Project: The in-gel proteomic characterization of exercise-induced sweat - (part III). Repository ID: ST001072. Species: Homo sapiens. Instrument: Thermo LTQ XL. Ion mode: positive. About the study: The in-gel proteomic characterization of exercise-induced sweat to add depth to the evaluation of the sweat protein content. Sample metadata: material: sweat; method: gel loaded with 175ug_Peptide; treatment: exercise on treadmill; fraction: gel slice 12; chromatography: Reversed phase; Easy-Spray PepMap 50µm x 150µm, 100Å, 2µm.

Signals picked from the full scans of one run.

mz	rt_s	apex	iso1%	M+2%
373.922	327	3.9e2	-	-
385.847	329	5.6e2	-	-
455.860	337	8.1e2	-	-
378.878	337	3.5e2	-	-
408.830	338	5.6e2	-	-
456.854	343	5.2e2	-	-
354.905	343	3.9e2	-	-
430.819	344	6.5e2	-	-
452.810	354	3.7e2	-	-
432.857	356	6.2e2	-	-
372.891	356	5.4e2	-	-
398.882	356	4.4e2	-	-
362.837	360	3.1e2	-	-
359.888	362	6.2e2	-	-
432.826	362	5.5e2	-	-
369.844	362	4.3e2	-	-
377.884	363	5.0e2	-	-
378.897	363	4.6e2	-	-
490.055	365	5.5e2	-	-
388.893	367	6.7e2	-	-
372.860	367	6.6e2	-	-
577.127	367	5.2e2	-	-
403.964	367	4.7e2	-	-
361.032	369	4.8e2	-	-
408.829	370	6.8e2	-	-
358.873	370	4.9e2	-	-
430.838	370	4.1e2	-	-
394.879	372	3.8e2	-	-
378.841	372	3.6e2	-	-
386.855	373	5.9e2	-	-
354.870	373	4.9e2	-	-
420.864	378	7.3e2	-	-
372.880	378	6.9e2	-	-
394.302	388	5.2e2	-	-
408.836	391	5.2e2	-	-
425.796	391	3.8e2	-	-
350.894	395	7.4e2	-	-
376.845	398	6.1e2	-	-
352.922	398	6.1e2	-	-
430.095	398	3.8e2	-	-
399.006	399	7.6e2	-	-
388.796	406	5.4e2	-	-
354.886	406	4.3e2	-	-
477.001	408	4.4e2	-	-
351.845	412	3.7e2	-	-
352.794	412	2.6e2	-	-
445.120	414	7.0e2	-	-
563.075	414	5.2e2	-	-
362.026	415	7.4e2	-	-
505.105	415	5.8e2	-	-
490.055	415	5.7e2	-	-
373.081	417	1.3e3	-	-
360.150	417	4.6e2	-	-
420.001	417	4.3e2	-	-
366.140	421	7.4e2	-	-
357.073	421	6.6e2	-	-
504.107	421	6.2e2	-	-
403.964	423	7.0e2	-	-
534.970	423	5.9e2	-	-
421.992	423	4.2e2	-	-
367.993	426	4.3e2	-	-
460.952	429	6.5e2	-	-
549.023	429	5.4e2	-	-
527.159	435	1.4e3	-	-
404.117	435	1.4e3	-	-
376.900	435	7.5e2	-	-
552.190	435	7.5e2	-	-
689.212	435	4.7e2	-	-
390.138	437	1.5e3	-	-
480.169	437	1.4e3	-	-
371.316	437	6.3e2	-	-
391.285	437	4.8e2	-	-
366.110	437	4.4e2	-	-
422.127	437	4.2e2	-	-
452.881	437	3.6e2	-	-
366.175	438	4.5e3	-	-
413.267	438	4.1e3	22	-
393.298	438	4.1e3	17	-
437.212	438	2.3e3	-	-
509.148	438	1.0e3	-	-
441.298	438	8.9e2	-	-
363.091	438	8.4e2	-	-
857.787	453	7.3e2	-	-
599.844	453	6.0e2	-	-
636.787	462	1.5e3	-	-
543.776	462	9.1e2	-	-
448.848	462	7.8e2	-	-
605.841	471	2.2e3	-	-
472.904	471	2.2e3	-	-
585.913	471	1.3e3	-	-
568.886	471	1.3e3	-	-
595.882	471	9.0e2	-	-
566.829	471	8.4e2	-	-
517.817	471	8.3e2	-	-
423.836	471	8.3e2	-	-
609.812	471	7.7e2	-	-
578.806	471	6.5e2	-	-
633.840	471	6.4e2	-	-
721.888	471	6.2e2	-	-
443.816	471	6.1e2	-	-
